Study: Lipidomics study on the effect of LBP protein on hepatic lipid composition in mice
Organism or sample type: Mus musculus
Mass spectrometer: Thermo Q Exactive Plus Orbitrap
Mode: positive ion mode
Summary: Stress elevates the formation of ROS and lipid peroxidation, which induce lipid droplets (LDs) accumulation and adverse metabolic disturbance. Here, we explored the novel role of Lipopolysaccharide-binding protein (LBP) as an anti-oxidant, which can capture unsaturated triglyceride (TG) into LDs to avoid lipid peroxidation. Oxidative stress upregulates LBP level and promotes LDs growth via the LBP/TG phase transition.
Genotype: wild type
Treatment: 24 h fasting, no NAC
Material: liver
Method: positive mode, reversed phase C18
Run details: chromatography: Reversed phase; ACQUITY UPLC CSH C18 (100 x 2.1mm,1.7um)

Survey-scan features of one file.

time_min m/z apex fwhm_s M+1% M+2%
14.56 853.6790 3.4e6 8 - -
14.56 962.7791 2.2e6 6 95 -
14.56 327.3033 2.2e6 6 - -
14.56 301.2269 2.0e6 8 - -
14.56 599.5545 1.8e6 5 36 -
14.56 932.7882 1.6e6 16 - -
14.56 210.1677 1.5e6 6 - -
14.56 617.4556 1.5e6 5 - -
14.56 1438.9704 1.3e6 14 - -
14.56 782.6104 1.2e6 4 - -
14.56 409.3816 1.0e6 6 - -
14.56 210.4188 9.5e5 6 - -
14.56 967.7380 8.7e5 10 - -
14.56 851.7861 8.6e5 9 - -
14.56 463.4280 8.4e5 6 - -
14.56 836.5420 8.3e5 18 - -
14.56 549.3925 8.2e5 5 - -
14.56 453.2980 8.0e5 6 - -
14.56 210.1739 6.9e5 9 - -
14.56 766.5340 6.7e5 14 - -
14.56 657.4852 6.0e5 8 - -
14.56 740.5217 4.9e5 20 - -
14.58 769.5563 7.9e5 15 - -
14.58 786.6601 6.7e5 9 - -
14.58 369.3506 6.1e5 10 - -
14.58 990.8067 5.0e5 9 - -
14.62 664.6596 9.3e6 7 48 -
14.62 1040.7683 3.7e6 7 72 28
14.62 646.6487 3.6e6 7 39 -
14.62 912.7639 3.4e6 8 60 -
14.62 961.6665 1.4e6 5 40 -
14.62 834.7157 5.6e5 13 - -
14.64 945.6923 2.2e6 7 83 -
14.64 686.6414 1.7e6 5 50 -
14.64 860.7316 1.3e6 7 63 -
14.64 855.7415 5.3e5 17 - -
14.66 652.6595 9.1e6 5 46 11
14.66 990.7532 8.1e6 5 65 26
14.66 1464.9873 6.9e6 12 91 -
14.66 597.4872 2.3e6 9 - -
14.66 213.1633 2.2e6 7 - -
14.66 826.6911 2.2e6 5 52 20
14.66 201.1633 1.7e6 5 - -
14.66 553.4965 1.5e6 7 - -
14.66 1448.9637 1.4e6 13 - -
14.66 1018.7820 1.1e6 8 67 -
14.66 995.7096 1.1e6 5 65 -
14.66 622.6493 9.6e5 5 - -
14.66 1439.9738 9.4e5 14 - -
14.66 674.6413 9.1e5 5 - -
14.66 887.7493 8.8e5 17 - -
14.66 881.7551 8.7e5 31 - -
14.66 227.1789 7.5e5 5 - -
14.66 1017.7707 7.1e5 5 - -
14.66 1016.7683 6.8e5 4 - -
14.66 765.5248 5.8e5 52 - -
14.69 914.7215 9.1e6 8 65 -
14.69 819.6478 4.1e6 7 61 22
14.69 835.6231 1.4e6 7 51 -
14.69 919.6784 1.2e6 7 64 -
14.69 844.7308 1.1e6 19 - -
14.69 1488.9876 8.9e5 11 106 -
14.69 884.7726 8.8e5 17 57 -
14.69 876.7069 8.2e5 5 64 -
14.69 902.7216 7.1e5 7 - -
14.69 958.7484 7.0e5 5 - -
14.69 935.6506 5.2e5 5 77 -
14.71 934.7447 8.2e5 8 73 -
14.71 564.6065 5.9e5 7 - -
14.71 847.7567 5.3e5 20 - -
14.71 1469.9366 5.2e5 16 108 -
14.73 762.6592 6.7e6 8 49 17
14.73 1082.3135 3.4e6 5 98 80
14.73 790.6887 2.7e6 8 56 16
14.73 895.6765 2.1e6 9 78 -
14.73 767.6148 1.3e6 5 57 -
14.73 911.6510 8.0e5 9 67 -
14.73 960.7597 4.9e5 13 68 -
14.75 1055.2969 1.1e7 5 89 57
14.75 1054.2961 1.0e7 5 - -
14.75 869.6616 2.8e6 12 54 -
14.75 1081.3067 2.6e6 5 - -
14.75 1096.3218 1.5e6 5 101 69
14.75 1095.3225 1.2e6 5 - -
14.75 920.7608 1.1e6 11 - -
14.75 885.6360 9.8e5 14 73 25
14.78 646.6491 6.3e6 7 49 11
14.78 1515.0035 5.7e6 12 89 -
14.78 893.7372 3.2e6 9 32 58
14.78 686.6414 2.9e6 7 45 -
14.78 765.7793 1.7e6 7 69 -
14.78 817.7043 1.7e6 23 - -
14.78 794.6404 1.6e6 7 - -
14.78 647.5030 1.4e6 12 41 -
14.78 751.7638 1.2e6 7 62 -
14.78 1519.9563 7.2e5 11 73 45
14.78 708.6972 6.1e5 5 - -
14.80 838.6904 4.6e6 30 55 -
14.80 1497.9747 1.1e6 18 103 -
14.80 892.7890 1.1e6 34 55 19
14.80 905.8329 9.4e5 108 - -
14.80 843.6503 9.0e5 11 52 -
14.80 865.7625 5.8e5 15 53 -
14.80 750.6595 5.0e5 8 - -
14.82 918.8054 1.5e6 27 51 29
14.82 874.7258 5.3e5 7 41 -
14.86 910.7879 6.0e5 5 59 -
14.89 994.7833 9.4e6 7 69 -
14.89 888.7626 6.0e6 9 64 -
14.89 971.7086 4.7e6 5 72 24
14.89 987.6822 1.9e6 5 63 28
14.89 958.8408 1.1e6 8 56 28
14.89 1050.8479 9.8e5 7 82 -
14.89 722.6658 7.6e5 5 - -
14.89 1036.8326 6.7e5 9 79 -
14.89 909.6918 6.3e5 10 65 -
14.91 845.6609 3.4e6 9 61 16
14.91 1044.7975 2.8e6 7 63 -
14.91 984.8563 1.7e6 7 77 31
14.91 972.8567 1.6e6 12 63 -
14.91 921.7486 1.0e6 8 - -
14.91 935.7065 8.4e5 5 61 -
14.93 1016.7690 9.3e6 7 76 27
14.93 942.8084 7.1e6 7 66 27
14.93 998.8728 2.8e6 7 61 22
14.93 1042.7846 2.7e6 7 80 -
14.93 886.7463 2.4e6 7 54 -
14.93 941.7938 2.1e6 11 - -
14.93 925.8023 1.5e6 17 - -
14.93 861.6355 1.1e6 9 62 -
14.93 955.8062 9.7e5 7 72 -
14.93 578.6221 8.9e5 5 47 -
14.93 970.8404 7.3e5 10 87 -
14.95 910.7454 9.4e6 8 61 -
14.95 871.6762 5.3e6 6 64 16
14.95 938.7764 4.8e6 8 72 -
14.95 369.3504 2.4e6 6 28 -
14.95 887.6504 1.7e6 5 60 -
14.95 680.5974 1.7e6 6 - -
14.95 635.5427 1.2e6 36 - -
14.95 906.8445 1.1e6 43 - -
14.95 994.8414 1.1e6 8 66 34
14.95 1397.9445 8.5e5 13 93 -
14.95 980.8256 7.7e5 5 73 -
14.95 908.7716 5.4e5 5 - -
14.97 950.8144 3.7e6 10 64 23
14.97 990.7524 3.0e6 5 73 -
14.97 1517.0129 2.9e6 20 77 40
14.97 936.8009 2.3e6 10 64 -
14.97 623.5026 2.1e6 10 44 -
14.97 836.7313 1.3e6 5 61 25
14.97 1495.9515 7.7e5 8 83 -
14.97 1499.9859 6.7e5 18 93 -
14.97 975.8178 6.4e5 10 - -
14.97 649.5177 6.2e5 6 - -
14.97 909.7720 6.2e5 6 - -
14.97 547.4706 5.9e5 13 - -
14.97 960.8012 5.4e5 8 55 -
14.97 249.1839 5.3e5 8 - -
14.99 1491.0020 9.0e6 8 93 47
14.99 573.4858 9.0e6 9 37 -
14.99 940.7360 8.4e6 6 64 -
14.99 921.6918 5.1e6 9 65 24
14.99 1000.8301 4.1e6 6 72 26
14.99 1445.9373 3.1e6 6 85 65
14.99 1414.9711 2.9e6 9 97 48
14.99 986.8162 2.7e6 6 74 -
14.99 937.6661 2.2e6 8 60 20
14.99 947.7784 1.7e6 6 - -
14.99 229.1804 1.2e6 6 - -
14.99 957.7628 1.0e6 6 - -
14.99 229.4312 8.2e5 6 - -
14.99 229.1874 7.5e5 8 - -
14.99 571.4702 7.4e5 6 - -
14.99 853.7094 6.7e5 13 - -
15.02 1423.9596 9.8e6 8 89 42
15.02 958.7776 1.3e6 9 75 -
15.02 826.6906 1.1e6 5 48 -
15.02 884.7289 7.7e5 11 54 -
15.02 360.2415 4.9e5 5 - -
15.04 871.7488 8.3e5 17 - -
15.04 776.6746 7.3e5 19 38 -
15.04 927.8184 5.2e5 30 - -
15.06 862.7463 1.6e6 14 63 -
15.06 787.6016 1.2e6 26 40 -
15.06 960.7585 1.1e6 5 - -
15.08 1471.9521 1.1e7 14 99 50
15.08 1496.0337 6.5e6 17 42 18
15.08 758.5677 5.7e6 37 50 -
15.08 782.5676 3.2e6 38 47 -
15.08 806.5671 3.0e6 30 - -
15.08 738.6587 2.4e6 6 59 -
15.08 760.5810 2.3e6 29 41 -
15.08 366.7447 2.2e6 12 41 -
15.08 366.9955 1.9e6 14 - -
15.08 617.5128 1.5e6 14 47 -
15.08 636.6629 1.3e6 5 - -
15.08 962.7698 1.3e6 11 - -
15.08 983.7805 1.2e6 11 - -
15.08 1467.2171 1.1e6 10 - -
15.08 808.5788 1.0e6 35 - -
15.08 366.7595 9.2e5 16 - -
15.08 367.0101 8.1e5 16 - -
15.08 787.6666 7.5e5 21 - -
15.08 391.2831 6.3e5 52 - -
15.08 362.4893 6.0e5 14 - -
15.10 1466.7834 1.3e6 10 - -
15.10 811.6018 9.1e5 32 - -
15.10 1551.0949 7.6e5 19 - -
15.10 1488.9326 5.9e5 11 - -
15.10 362.7404 5.6e5 11 - -
15.12 1076.8626 3.1e6 5 91 -
15.12 980.7683 2.9e6 5 58 -
15.12 1062.8486 2.5e6 6 67 -
15.12 248.1882 2.2e6 5 - -
15.12 936.7571 2.1e6 16 72 -
15.12 997.7241 1.7e6 5 64 -
15.12 248.4392 1.3e6 6 - -
15.12 248.1962 1.1e6 6 - -
15.12 1034.8098 1.0e6 5 - -
15.12 248.4469 7.5e5 6 - -
15.12 850.4952 6.0e5 11 - -
15.14 976.8314 8.0e6 5 67 24
15.14 904.7368 5.6e6 17 57 -
15.14 962.8183 5.5e6 5 66 -
15.14 878.7226 3.7e6 13 58 -
15.14 301.2248 2.9e6 6 - -
15.14 223.1805 2.5e6 5 15 -
15.14 848.7669 2.1e6 26 50 -
15.14 933.7624 2.1e6 5 - -
15.14 223.1875 1.8e6 6 - -
15.14 807.5703 1.8e6 36 - -
15.14 223.4314 1.7e6 7 - -
15.14 964.7893 1.6e6 17 80 -
15.14 966.8062 1.6e6 14 65 -
15.14 337.2724 1.2e6 33 - -
15.14 1048.8288 1.2e6 5 - -
15.14 223.4382 1.1e6 6 - -
15.14 595.4717 1.1e6 6 - -
15.14 914.6683 8.6e5 18 - -
15.14 969.8265 5.1e5 22 - -
15.16 1026.8476 4.4e6 11 74 37
15.16 678.6749 3.9e6 6 55 18
15.16 793.7074 3.9e6 9 - -
15.16 1012.8327 2.7e6 12 80 -
15.16 947.7073 2.3e6 7 60 -
15.16 998.8135 2.2e6 10 - -
15.16 235.6841 2.2e6 10 29 -
15.16 786.5991 2.0e6 31 - -
15.16 810.5996 1.8e6 29 - -
15.16 984.7910 1.5e6 11 64 -
15.16 235.9350 1.4e6 11 - -
15.16 235.6917 1.2e6 11 37 -
15.16 660.6650 1.2e6 6 - -
15.16 963.6805 9.7e5 10 80 -
15.16 235.9424 9.4e5 12 - -
15.16 216.9338 5.7e5 17 - -
15.16 216.9278 5.6e5 20 - -
15.16 915.7303 5.0e5 9 - -
15.16 875.7109 5.0e5 16 - -
15.16 740.5197 4.9e5 11 - -
15.18 888.7626 7.7e6 7 62 -
15.18 1018.7841 7.3e6 9 77 -
15.18 800.7466 2.7e6 5 73 -
15.18 936.8059 1.7e6 7 62 -
15.18 856.7313 1.5e6 17 - -
15.18 1046.8125 1.4e6 4 - -
15.18 216.6769 1.0e6 7 - -
15.18 1552.0988 7.8e5 17 - -
15.18 782.7360 6.6e5 5 - -
15.18 887.6507 6.0e5 5 - -
15.18 216.6831 5.7e5 22 - -
15.20 914.7775 7.9e6 7 66 -
15.20 828.7057 5.6e6 11 53 -
15.20 1475.9911 4.8e6 14 92 51
15.20 798.6728 1.6e6 5 59 -
15.20 919.8074 9.1e5 9 - -
15.22 625.5181 5.4e6 11 41 -
15.22 1517.0161 2.7e6 14 88 -
15.22 1497.9680 1.2e6 15 99 83
15.22 367.3351 7.9e5 7 - -
15.22 658.5394 6.9e5 52 - -
15.22 968.8213 6.2e5 30 - -
15.24 1128.3139 1.0e7 5 107 110
15.24 880.7370 7.6e6 15 70 23
15.24 1158.3388 1.4e6 7 - -
15.24 1156.3352 1.3e6 6 - -
15.24 1001.8317 8.9e5 14 - -
15.24 907.8484 7.7e5 57 - -
15.24 928.7367 6.5e5 6 - -
15.27 900.7987 9.1e6 10 63 -
15.27 886.7844 5.8e6 6 66 -
15.27 874.7826 5.6e6 18 67 -
15.27 802.6887 3.3e6 6 63 22
15.27 821.6606 3.1e6 6 57 19
15.27 897.6908 2.5e6 7 84 23
15.27 519.4390 1.7e6 5 - -
15.27 204.1729 1.6e6 6 - -
15.27 858.7512 1.5e6 6 66 -
15.27 1456.0046 1.4e6 18 62 -
15.27 913.6647 1.2e6 7 - -
15.27 831.7178 1.2e6 6 - -
15.27 857.7336 1.2e6 13 - -
15.27 837.6366 1.1e6 6 - -
15.27 204.1789 1.0e6 7 - -
15.27 204.4239 8.6e5 6 - -
15.27 934.7817 8.0e5 7 - -
15.27 204.4296 6.3e5 5 - -
15.27 812.6119 4.9e5 7 - -
15.28 930.7515 7.9e6 6 61 21
15.28 860.7686 2.0e6 6 56 -
15.28 852.7041 1.7e6 6 65 -
15.28 795.6453 1.5e6 6 33 -
15.28 958.7799 1.3e6 11 - -
15.30 879.8180 2.6e6 61 38 -
15.30 866.7725 1.5e6 17 - -
15.30 301.2316 1.4e6 7 - -
15.30 545.4549 6.5e5 6 - -
15.30 339.2885 6.2e5 7 - -
15.32 954.7516 2.8e6 5 67 -
15.32 894.8005 7.5e5 12 - -
15.32 929.8330 6.2e5 30 - -
15.35 923.7070 1.0e7 8 58 23
15.35 229.6844 5.5e6 7 - -
15.35 975.8182 3.8e6 7 - -
15.35 854.7205 3.7e6 23 59 -
15.35 229.9352 3.6e6 6 - -
15.35 949.7938 3.4e6 7 - -
15.35 229.6918 3.4e6 6 22 -
15.35 960.7927 3.3e6 6 58 -
15.35 939.6819 3.1e6 7 50 30
15.35 959.7792 3.0e6 6 - -
15.35 956.7677 3.0e6 9 70 -
15.35 229.9425 2.1e6 6 - -
15.35 982.7821 1.3e6 6 - -
15.35 621.4873 1.1e6 7 - -
15.35 951.7372 5.8e5 5 - -
15.37 1022.8144 8.5e6 5 83 -
15.37 1052.8625 7.8e6 5 78 28
15.37 973.7243 6.5e6 5 77 22
15.37 1038.8474 5.7e6 5 80 -
15.37 242.1882 3.5e6 5 25 -
15.37 1078.8791 2.9e6 5 - -
15.37 242.4392 2.6e6 5 - -
15.37 999.7403 1.9e6 5 - -
15.37 1010.8055 1.8e6 6 - -
15.37 242.4468 1.5e6 6 - -
15.37 883.7514 1.2e6 10 - -
15.37 649.5195 6.0e5 7 - -
15.37 290.2680 6.0e5 23 - -
15.39 912.8014 4.9e6 7 60 -
15.39 301.2231 2.8e6 4 - -
15.39 1044.7981 2.6e6 6 88 -
15.39 630.6177 2.3e6 6 42 -
15.39 1416.9855 1.9e6 10 88 37
15.39 623.5028 1.9e6 12 39 -
15.41 926.8131 5.3e6 12 65 26
15.41 847.6767 2.0e6 12 58 -
15.41 1012.8334 1.9e6 7 - -
15.41 764.5726 1.8e6 36 - -
15.41 864.7623 1.5e6 19 - -
15.41 210.6771 1.1e6 12 - -
15.41 210.9283 8.3e5 11 - -
15.41 950.7261 8.0e5 8 - -
15.41 960.8556 6.4e5 7 - -
15.43 890.7779 1.0e7 6 54 45
15.43 909.7640 5.2e6 6 - -
15.43 910.7816 4.4e6 6 57 -
15.43 1425.9765 4.4e6 7 77 45
15.43 1519.0318 2.3e6 13 66 36
15.43 547.4708 1.5e6 10 - -
15.43 884.7685 8.8e5 11 - -
15.45 873.6921 1.1e7 6 58 -
15.45 217.1808 9.0e6 5 20 -
15.45 916.7933 8.6e6 8 70 -
15.45 217.4315 5.7e6 5 - -
15.45 217.1875 5.4e6 5 - -
15.45 1473.9667 4.2e6 8 76 -
15.45 571.4708 4.2e6 8 - -
15.45 889.6655 3.6e6 5 57 -
15.45 217.4383 3.2e6 6 - -
15.45 851.7118 2.7e6 5 - -
15.45 778.6897 2.7e6 5 68 -
15.45 852.7132 2.3e6 5 - -
15.45 944.8166 1.7e6 10 64 -
15.45 223.4319 8.2e5 5 - -
15.47 886.7467 1.1e7 7 65 32
15.47 210.6831 8.9e5 12 - -
15.47 577.5166 7.7e5 12 - -
15.49 1020.8001 7.7e6 5 78 -
15.49 269.2255 4.0e6 13 - -
15.49 940.7920 2.8e6 7 - -
15.49 966.7538 2.3e6 4 - -
15.49 367.5013 8.2e5 5 - -
15.51 1496.0371 1.1e7 16 53 -
15.51 597.4868 8.1e6 8 29 -
15.51 223.6915 8.0e6 9 - -
15.51 223.9352 7.7e6 9 - -
15.51 925.7966 5.9e6 21 - -
15.51 223.9422 5.0e6 9 - -
